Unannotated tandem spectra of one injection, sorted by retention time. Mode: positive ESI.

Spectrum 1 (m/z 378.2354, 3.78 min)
86.098 91
120.079 999
121.068 87
125.057 80
130.081 171
136.076 98
159.094 105
165.053 100
167.080 84
172.109 97
174.107 95
180.099 145
185.165 117
218.090 91
218.139 89
259.130 102
261.086 86
270.109 98

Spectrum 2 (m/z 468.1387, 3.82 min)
130.091 164
180.098 156
207.103 97
226.045 103
396.087 118
412.055 430
430.063 650
430.099 775
431.069 204
431.106 376
432.112 319
433.117 160
448.109 999
449.117 273
450.124 476
451.126 115
466.121 174
468.140 150

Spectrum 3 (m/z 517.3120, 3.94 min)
86.101 74
110.070 217
116.073 51
129.102 77
161.097 51
162.100 167
166.081 66
180.101 173
207.122 59
208.106 61
213.134 89
214.084 50
214.135 59
225.135 999
226.130 61
229.153 92
502.121 57
517.313 77

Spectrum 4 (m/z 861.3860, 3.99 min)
159.104 65
199.098 63
201.079 63
204.063 62
210.117 62
245.186 62
305.182 175
423.061 65
436.113 999
437.116 340
514.280 62
538.147 69
538.202 62
701.769 69
843.621 68
847.230 109
857.629 96
861.383 548

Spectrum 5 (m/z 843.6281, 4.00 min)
173.131 123
180.102 121
305.185 226
323.204 116
436.106 495
437.125 164
493.176 217
499.157 123
510.277 121
543.152 116
663.157 121
736.267 118
761.818 144
825.415 160
829.648 131
840.487 140
841.360 138
843.631 999

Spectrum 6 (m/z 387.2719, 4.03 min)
133.065 201
163.076 44
175.077 68
175.123 46
178.120 293
191.070 379
205.130 999
206.131 98
217.093 38
233.090 48
265.064 61
339.134 53
349.118 300
350.121 92
353.146 61
367.125 279
368.130 55
372.095 38

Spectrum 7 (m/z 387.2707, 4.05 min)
81.071 40
105.069 42
133.064 225
135.077 44
146.081 44
163.073 65
175.123 48
178.119 276
180.101 69
191.072 278
192.076 56
203.083 45
205.129 999
221.099 61
349.109 101
350.121 74
367.125 123
371.081 55

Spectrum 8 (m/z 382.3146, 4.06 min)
156.138 793
157.141 87
180.102 33
183.148 999
184.153 112
185.154 16
229.128 20
349.111 32

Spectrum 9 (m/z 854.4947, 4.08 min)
213.160 106
227.101 289
229.158 133
246.142 101
270.180 473
271.184 138
296.069 87
340.187 115
383.267 326
472.239 999
473.241 271
585.325 121
609.370 94
610.370 111
629.292 105
722.464 144
851.887 142
854.497 213

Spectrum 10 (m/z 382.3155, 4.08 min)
105.075 52
123.086 66
138.093 68
144.084 64
156.136 999
157.107 49
157.139 78
180.101 79
181.096 49
183.147 943
184.150 211
218.084 72
221.164 53
229.130 321
237.160 56
285.167 53
305.128 53
349.114 71

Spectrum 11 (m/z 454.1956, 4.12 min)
146.022 107
150.091 105
166.084 203
168.098 402
180.099 170
255.112 104
284.106 108
285.122 433
295.104 112
300.104 128
311.101 462
312.109 670
313.114 999
329.111 698
330.118 916
331.125 628
438.204 266
454.194 168

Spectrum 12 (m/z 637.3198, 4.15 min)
180.104 140
182.047 50
185.090 59
229.158 73
303.169 58
317.104 52
329.151 60
331.134 72
343.161 500
344.171 999
345.173 244
377.124 51
456.205 73
469.253 307
470.260 73
512.232 90
513.239 89
637.318 298

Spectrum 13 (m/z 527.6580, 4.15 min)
89.061 251
133.084 200
134.101 84
137.061 124
139.073 89
152.111 80
154.049 92
166.086 83
171.117 103
180.101 999
229.151 85
236.062 73
305.185 114
314.088 74
327.139 77
419.232 74
509.142 77
525.284 83

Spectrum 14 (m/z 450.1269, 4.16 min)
135.079 30
329.105 28
330.116 30
384.090 31
386.112 73
412.086 388
413.092 139
414.104 999
415.110 303
416.101 58
430.095 303
431.103 122
432.113 891
433.116 156
434.125 48
448.099 35
448.299 27
450.123 168

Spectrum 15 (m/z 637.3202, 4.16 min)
126.090 57
151.040 57
180.067 42
180.099 196
211.153 45
227.169 56
343.163 661
344.169 999
345.177 160
346.179 52
444.209 48
456.214 42
468.246 47
469.253 291
470.258 50
512.231 120
513.249 56
637.317 424

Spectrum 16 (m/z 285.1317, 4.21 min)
91.053 135
92.060 61
105.037 66
105.066 55
139.072 121
147.041 103
153.053 89
155.034 141
163.073 72
165.054 999
166.057 150
167.073 128
172.099 58
183.071 68
185.097 82
199.090 65
207.097 200
211.118 65

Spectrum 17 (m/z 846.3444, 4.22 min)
111.116 74
177.114 109
180.099 219
187.111 74
203.069 94
303.159 83
375.201 98
414.126 102
439.208 78
454.202 130
456.211 999
457.212 275
458.218 189
463.247 87
474.352 78
507.226 77
843.411 87
843.877 143

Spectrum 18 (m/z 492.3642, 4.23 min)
100.074 27
107.084 26
128.070 219
135.114 21
140.105 35
147.112 31
151.033 20
156.098 27
173.134 19
180.097 102
184.071 30
281.216 25
299.235 59
317.245 30
456.339 27
474.348 999
475.351 249
476.354 39

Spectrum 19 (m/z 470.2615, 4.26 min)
110.070 71
126.088 41
150.089 25
156.073 71
166.085 66
180.098 89
271.139 68
272.150 65
285.153 53
286.159 37
343.166 25
344.169 198
345.177 999
346.180 147
435.157 38
453.163 45
468.308 27
470.261 321

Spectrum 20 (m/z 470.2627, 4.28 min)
110.070 28
126.092 74
156.078 30
166.084 139
178.083 26
180.100 95
194.080 32
271.146 30
272.150 31
285.159 70
327.167 20
330.157 18
344.173 78
345.179 999
346.182 220
347.186 16
468.305 16
470.266 240

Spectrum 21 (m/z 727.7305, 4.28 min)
180.097 82
187.142 999
188.142 102
209.087 92
215.136 415
216.143 117
229.112 97
287.063 52
293.185 104
303.160 52
305.183 71
330.167 55
357.187 62
371.255 61
423.082 59
614.250 54
689.102 64
691.266 55

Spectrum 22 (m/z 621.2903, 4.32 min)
151.078 87
166.086 132
175.072 79
180.101 999
199.180 66
263.135 74
277.152 62
295.100 63
305.181 75
311.139 115
333.065 77
337.119 94
338.109 60
339.125 90
444.199 76
452.210 63
462.196 110
603.287 96

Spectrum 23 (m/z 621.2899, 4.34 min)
136.077 167
166.083 109
180.101 999
202.049 122
224.070 107
229.149 118
259.107 104
297.114 99
311.079 98
311.142 173
338.116 129
339.132 460
340.141 112
342.145 93
453.211 110
462.199 200
603.283 213
604.272 107

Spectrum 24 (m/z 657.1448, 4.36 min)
120.082 123
129.102 140
133.059 91
150.091 101
180.100 467
181.049 129
194.079 83
200.072 83
247.142 82
430.330 85
468.076 171
486.090 999
487.087 221
504.097 277
505.101 122
606.297 90
655.166 90
657.140 92

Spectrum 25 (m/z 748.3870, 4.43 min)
180.099 999
181.102 140
182.105 17
297.132 10
303.169 11
305.184 240
306.188 17
325.161 11
387.185 11
431.327 17
444.207 113
445.213 23
748.393 13

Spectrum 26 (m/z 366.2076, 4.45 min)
126.090 26
134.096 143
135.097 11
136.114 13
138.090 74
150.087 22
162.089 150
176.099 14
180.100 999
181.104 104
182.107 12
194.116 19
222.115 25
240.121 141
241.119 17
287.168 13
305.183 14
307.204 12

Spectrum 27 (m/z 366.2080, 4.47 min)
108.082 21
117.067 22
119.086 25
126.091 47
133.091 23
134.095 71
138.090 76
150.092 22
162.088 155
166.057 21
176.102 23
180.101 999
181.102 133
194.113 36
222.114 52
240.121 178
241.118 29
305.184 33

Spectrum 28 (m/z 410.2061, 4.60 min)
147.115 167
161.127 81
180.106 121
185.134 93
196.111 148
211.120 303
212.127 302
240.132 133
267.111 999
268.116 457
285.121 691
286.128 685
287.135 106
288.116 119
299.062 89
377.149 115
392.084 81
395.162 125

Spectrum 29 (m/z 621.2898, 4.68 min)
168.103 70
180.100 283
181.109 68
267.114 190
285.119 999
286.120 80
287.171 57
303.165 57
311.100 125
329.108 634
330.118 158
432.181 150
450.199 252
458.184 53
494.178 65
601.262 56
619.269 259
621.283 230

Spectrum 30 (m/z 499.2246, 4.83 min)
93.070 32
97.030 38
107.083 40
157.107 29
164.029 31
180.100 59
182.085 32
208.060 54
245.153 37
261.108 999
262.112 231
265.177 39
309.165 33
317.220 36
367.254 37
463.189 110
481.189 98
483.183 31

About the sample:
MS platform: maXis
Study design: Fecal sample LC-MS/MS data from patients with varying inflammatory bowel disease severity.
Run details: run type: blank
Dataset: IBD Severity
Tags: IBD
